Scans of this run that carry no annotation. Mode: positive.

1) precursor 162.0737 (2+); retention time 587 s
- Intense: 60.082 / 85.029 / 102.092 / 103.039
- Moderate: 57.034 / 58.066 / 59.074

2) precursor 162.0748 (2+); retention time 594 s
- Intense: 60.082 / 85.029 / 102.092 / 103.039
- Moderate: 57.034 / 58.066 / 59.074

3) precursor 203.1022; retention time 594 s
- Intense: 70.066 / 203.102

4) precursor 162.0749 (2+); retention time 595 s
- Intense: 60.082 / 85.029 / 102.092 / 103.039
- Moderate: 57.034 / 58.066 / 59.074

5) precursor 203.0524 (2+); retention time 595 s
- Intense: 70.066 / 203.053
- Moderate: 217.450

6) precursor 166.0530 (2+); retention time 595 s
- Intense: 56.050 / 74.024 / 75.027
- Moderate: 102.056 / 120.081 / 149.027 / 166.053

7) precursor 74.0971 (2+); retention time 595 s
- Intense: 74.097
- Faint: 51.252 / 51.273 / 51.882 / 57.058 / 64.870 / 66.724 / 76.407

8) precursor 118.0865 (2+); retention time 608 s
- Intense: 69.034 / 87.045 / 100.076 / 118.087
- Moderate: 72.082 / 82.066

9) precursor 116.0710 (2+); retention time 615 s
- Intense: 70.066 / 116.071

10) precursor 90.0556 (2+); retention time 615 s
- Intense: 72.081 / 90.056
- Moderate: 67.265 / 72.996 / 106.750

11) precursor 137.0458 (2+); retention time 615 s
- Intense: 137.046
- Moderate: 55.030 / 82.040 / 94.040 / 110.035 / 119.036
- Faint: 52.966 / 67.135 / 68.588 / 76.510 / 81.122 / 85.437 / 111.709 / 124.725 / 126.867 / 146.531

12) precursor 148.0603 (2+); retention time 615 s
- Intense: 56.050 / 102.055
- Moderate: 56.976 / 63.998 / 74.061 / 78.269 / 81.160 / 123.785

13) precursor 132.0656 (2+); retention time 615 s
- Intense: 86.061 / 132.066
- Moderate: 58.066 / 68.050

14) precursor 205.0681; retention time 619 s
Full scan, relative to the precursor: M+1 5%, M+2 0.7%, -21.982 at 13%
- Intense: 205.068
- Faint: 115.020 / 188.070

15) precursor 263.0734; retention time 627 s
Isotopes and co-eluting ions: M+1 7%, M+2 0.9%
- Intense: 263.074
- Faint: 77.960 / 142.032 / 173.042 / 203.048 / 214.125 / 214.152 / 219.080

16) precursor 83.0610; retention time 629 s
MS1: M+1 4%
- Intense: 67.299 / 83.061

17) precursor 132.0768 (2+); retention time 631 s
- Intense: 90.056 / 132.077
- Moderate: 86.061

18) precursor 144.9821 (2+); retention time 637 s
- Intense: 62.930 / 121.966
- Moderate: 101.904 / 144.983
- Faint: 56.549 / 69.812 / 100.531

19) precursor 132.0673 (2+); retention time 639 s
- Intense: 90.056
- Faint: 86.061

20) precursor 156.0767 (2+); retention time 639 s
- Intense: 110.072 / 156.077
- Moderate: 83.061 / 93.045 / 95.061
- Faint: 82.053

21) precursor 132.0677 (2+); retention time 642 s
- Intense: 90.056

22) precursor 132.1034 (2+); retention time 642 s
- Intense: 90.056

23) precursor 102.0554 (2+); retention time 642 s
- Intense: 56.050
- Moderate: 84.045 / 102.055

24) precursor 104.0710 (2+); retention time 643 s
- Intense: 58.066 / 60.081 / 86.061 / 87.045 / 104.071
- Moderate: 57.228 / 74.796 / 97.556

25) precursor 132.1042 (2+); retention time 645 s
- Intense: 90.056

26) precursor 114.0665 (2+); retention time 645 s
- Intense: 114.067
- Moderate: 68.050 / 86.072
- Faint: 62.821 / 69.071 / 72.045 / 79.055 / 83.270 / 106.820 / 111.607

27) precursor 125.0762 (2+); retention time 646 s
- Intense: 60.057 / 78.068 / 107.066
- Faint: 89.055 / 125.076

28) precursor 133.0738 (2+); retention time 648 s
- Intense: 90.056 / 91.059

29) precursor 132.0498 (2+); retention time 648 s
- Intense: 90.056

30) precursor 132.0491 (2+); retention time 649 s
- Intense: 90.056

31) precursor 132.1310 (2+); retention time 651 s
- Intense: 90.056

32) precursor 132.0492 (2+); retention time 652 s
- Intense: 90.056
- Faint: 87.056

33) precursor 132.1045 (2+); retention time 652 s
- Intense: 90.056
- Faint: 87.056

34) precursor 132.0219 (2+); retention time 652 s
- Intense: 90.056

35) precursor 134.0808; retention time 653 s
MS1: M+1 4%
- Intense: 92.060 / 134.081
- Moderate: 91.059

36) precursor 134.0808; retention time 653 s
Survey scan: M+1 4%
- Intense: 92.060 / 134.081
- Moderate: 91.059

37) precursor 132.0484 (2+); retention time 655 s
- Intense: 90.056
- Faint: 87.056

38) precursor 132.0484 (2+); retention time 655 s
- Intense: 90.056

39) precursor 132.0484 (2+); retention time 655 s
- Intense: 90.056

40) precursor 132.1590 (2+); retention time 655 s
- Intense: 90.056

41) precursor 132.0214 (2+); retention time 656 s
- Intense: 90.056

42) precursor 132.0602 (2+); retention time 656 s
- Intense: 90.056

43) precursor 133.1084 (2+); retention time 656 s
- Intense: 90.056 / 91.059

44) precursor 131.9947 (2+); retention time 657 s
- Intense: 90.056

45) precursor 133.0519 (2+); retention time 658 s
- Intense: 90.056 / 91.059

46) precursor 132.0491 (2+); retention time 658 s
- Intense: 90.056
- Faint: 87.056

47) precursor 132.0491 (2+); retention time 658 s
- Intense: 90.056

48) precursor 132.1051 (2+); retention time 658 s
- Intense: 90.056

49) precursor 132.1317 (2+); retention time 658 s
- Intense: 90.056

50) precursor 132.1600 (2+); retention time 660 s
- Intense: 90.056
- Faint: 87.056

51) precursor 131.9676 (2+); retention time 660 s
- Intense: 90.056

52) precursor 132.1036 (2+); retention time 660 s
- Intense: 90.056

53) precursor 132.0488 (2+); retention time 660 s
- Intense: 90.056

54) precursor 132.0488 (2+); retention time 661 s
- Intense: 90.056

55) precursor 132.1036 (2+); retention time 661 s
- Intense: 90.056
- Faint: 87.056

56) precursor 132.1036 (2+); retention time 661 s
- Intense: 90.056

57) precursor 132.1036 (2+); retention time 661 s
- Intense: 90.056

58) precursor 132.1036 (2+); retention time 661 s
- Intense: 90.056
- Faint: 87.056

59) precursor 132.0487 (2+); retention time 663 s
- Intense: 90.056

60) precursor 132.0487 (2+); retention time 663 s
- Intense: 90.056
- Faint: 87.056

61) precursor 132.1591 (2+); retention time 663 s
- Intense: 90.056

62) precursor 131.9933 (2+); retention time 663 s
- Intense: 90.056

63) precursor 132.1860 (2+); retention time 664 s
- Intense: 90.056
- Faint: 87.056

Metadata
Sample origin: Mus musculus
Instrument: Thermo Q Exactive HF hybrid Orbitrap
Preparation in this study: Retinas (six pooled per replicate) bead-homogenized, extracted with 80% methanol, dried, reconstituted in water; HILIC (SeQuant ZIC-pHILIC) LC-MS/MS on Q Exactive HF Orbitrap.
Health: normal control
Time: postnatal day 10
Strain: C57BL/6J
Extract: 80% methanol
Treatment: vehicle (PBS)
Method: HILIC; SeQuant ZIC-pHILIC (150 x 2.1mm, 5um)
Material: Retina
Data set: Postnatal hyperglycemia alters amino acid profile in retinas
